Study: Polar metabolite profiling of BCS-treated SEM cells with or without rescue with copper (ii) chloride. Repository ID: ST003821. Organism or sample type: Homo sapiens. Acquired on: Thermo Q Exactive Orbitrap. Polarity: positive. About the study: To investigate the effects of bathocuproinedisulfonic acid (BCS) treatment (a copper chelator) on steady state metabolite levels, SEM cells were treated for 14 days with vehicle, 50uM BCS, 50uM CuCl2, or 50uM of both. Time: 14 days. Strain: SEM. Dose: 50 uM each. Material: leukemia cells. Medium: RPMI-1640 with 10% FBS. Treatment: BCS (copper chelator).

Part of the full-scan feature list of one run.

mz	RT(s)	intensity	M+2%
261.060	169	9.1e4	-
173.081	169	8.0e4	-
159.186	169	7.3e4	-
120.081	169	7.0e4	-
195.029	169	6.7e4	-
457.303	169	6.2e4	-
307.037	170	8.3e4	-
136.100	170	7.6e4	-
171.047	170	6.1e4	-
169.049	172	3.0e5	-
568.989	172	2.5e5	-
86.060	172	2.4e5	-
489.089	172	1.5e5	-
217.107	172	1.2e5	-
175.054	172	1.0e5	-
314.341	172	8.0e4	-
435.218	172	6.5e4	-
227.066	173	6.6e5	-
265.070	173	3.2e5	-
543.066	173	1.8e5	-
219.026	173	1.5e5	-
133.076	173	1.0e5	-
192.069	173	8.3e4	-
283.165	173	7.9e4	-
208.154	175	4.0e5	-
184.060	175	3.0e5	-
298.096	175	3.0e5	-
355.004	175	2.3e5	-
349.109	175	2.3e5	-
166.086	175	2.0e5	-
260.185	175	1.8e5	-
174.076	175	1.8e5	-
155.034	175	1.7e5	-
197.092	175	1.5e5	-
229.034	175	1.3e5	-
182.092	175	1.1e5	-
338.079	175	9.6e4	-
235.107	175	9.2e4	-
124.063	175	8.4e4	-
109.076	175	7.4e4	-
355.062	176	6.6e5	-
475.073	176	5.3e5	-
168.065	176	4.3e5	-
157.061	176	4.0e5	-
132.066	176	1.5e5	-
211.071	176	1.3e5	-
179.082	176	1.1e5	-
139.039	176	1.1e5	-
136.062	176	1.0e5	-
455.177	176	9.8e4	-
155.071	176	9.2e4	-
111.092	176	8.7e4	-
131.118	176	8.3e4	-
375.142	176	7.6e4	-
228.086	176	7.4e4	-
230.175	176	7.3e4	-
243.097	176	7.1e4	-
197.154	176	6.9e4	-
128.953	176	6.3e4	-
428.189	176	6.2e4	-
134.081	178	6.4e5	-
153.066	178	5.8e5	-
118.050	178	4.9e5	-
324.064	178	2.9e5	-
74.060	178	2.9e5	-
307.099	178	2.6e5	-
196.060	178	2.4e5	-
157.049	178	2.3e5	-
140.071	178	2.1e5	-
189.066	178	2.0e5	-
180.065	178	1.8e5	-
188.128	178	1.8e5	-
190.107	178	1.7e5	-
248.134	178	1.5e5	-
184.097	178	1.2e5	-
433.145	178	9.7e4	-
89.071	178	9.1e4	-
72.044	178	8.7e4	-
238.107	178	7.9e4	-
328.011	178	6.9e4	-
228.123	178	6.4e4	-
181.049	179	7.9e5	-
163.039	179	7.9e5	-
102.055	179	7.5e5	-
128.143	179	2.8e5	-
189.087	179	2.3e5	-
135.055	179	1.8e5	-
304.299	179	1.4e5	-
253.191	179	1.2e5	-
218.081	179	1.1e5	-
252.105	179	1.0e5	-
255.170	179	9.7e4	-
79.021	179	8.1e4	-
216.086	179	7.9e4	-
155.088	179	7.7e4	-
89.115	179	6.2e4	-
90.055	181	9.2e4	-
179.107	181	6.7e4	-
391.959	181	6.3e4	-
524.081	182	8.7e4	-
203.175	184	3.0e5	-
143.081	184	1.1e5	-
125.017	185	1.5e5	-
160.097	185	1.3e5	-
142.043	185	9.4e4	-
200.055	185	9.1e4	-
537.020	185	7.9e4	-
261.242	185	6.7e4	-
279.179	185	6.1e4	-
409.014	187	1.8e5	-
235.060	187	1.7e5	-
145.043	187	8.5e4	-
387.104	188	1.4e5	-
165.066	188	1.3e5	-
167.093	188	1.2e5	-
246.170	188	1.2e5	-
293.174	188	6.5e4	-
97.040	190	1.3e5	-
141.102	190	1.3e5	-
213.076	190	6.9e4	-
172.060	191	7.0e5	-
104.071	191	6.4e5	-
262.995	191	3.8e5	-
157.170	191	1.1e5	-
171.065	191	8.6e4	-
168.011	191	7.8e4	-
413.020	191	6.2e4	-
113.023	193	4.3e5	-
247.021	193	3.7e5	-
138.055	193	2.1e5	-
119.085	193	6.2e4	-
761.985	194	1.8e5	-
529.999	194	1.0e5	-
250.093	194	9.8e4	-
674.958	194	8.4e4	-
388.341	194	7.4e4	-
631.025	194	7.0e4	-
263.096	194	6.7e4	-
136.087	196	3.6e5	-
257.066	196	2.1e5	-
146.081	196	2.0e5	-
472.914	196	1.7e5	-
253.082	196	8.2e4	-
124.076	196	6.1e4	-
498.879	197	4.6e5	-
721.502	197	3.4e5	-
183.076	197	3.1e5	-
128.071	197	2.9e5	-
518.256	197	2.0e5	-
445.381	197	1.2e5	-
148.097	197	1.0e5	-
159.186	197	9.3e4	-
99.055	197	8.5e4	-
286.248	197	8.4e4	-
218.102	197	8.4e4	-
233.092	197	7.9e4	-
354.335	197	7.7e4	-
293.195	197	7.5e4	-
127.112	197	7.3e4	-
435.218	197	6.5e4	-
170.045	199	3.4e5	-
282.206	199	9.9e4	-
127.075	199	7.4e4	-
161.096	199	6.6e4	-
126.055	200	5.1e5	-
187.071	200	3.6e5	-
500.875	200	1.2e5	-
140.082	200	1.1e5	-
212.103	200	1.0e5	-
248.058	200	9.8e4	-
473.030	200	8.9e4	-
219.076	200	8.5e4	-
215.139	200	7.9e4	-
200.092	200	7.7e4	-
403.304	200	6.9e4	-
87.044	200	6.7e4	-
228.123	200	6.5e4	-
255.050	202	7.4e5	-
243.112	202	5.6e5	-
215.102	202	5.1e5	-
97.076	202	4.4e5	-
483.907	202	2.1e5	-
224.055	202	1.5e5	-
229.082	202	1.1e5	-
590.019	202	1.0e5	-
174.204	202	9.3e4	-
477.985	202	8.4e4	-
252.997	202	8.1e4	-
311.073	203	7.7e5	-
910.845	203	7.5e5	-
532.014	203	4.5e5	-
166.097	203	3.1e5	-
272.060	203	1.8e5	-
97.652	203	1.5e5	-
208.169	203	1.4e5	-
199.060	203	1.2e5	-
255.097	203	1.2e5	-
438.219	203	1.2e5	-
142.050	203	8.6e4	-
528.911	203	8.2e4	-
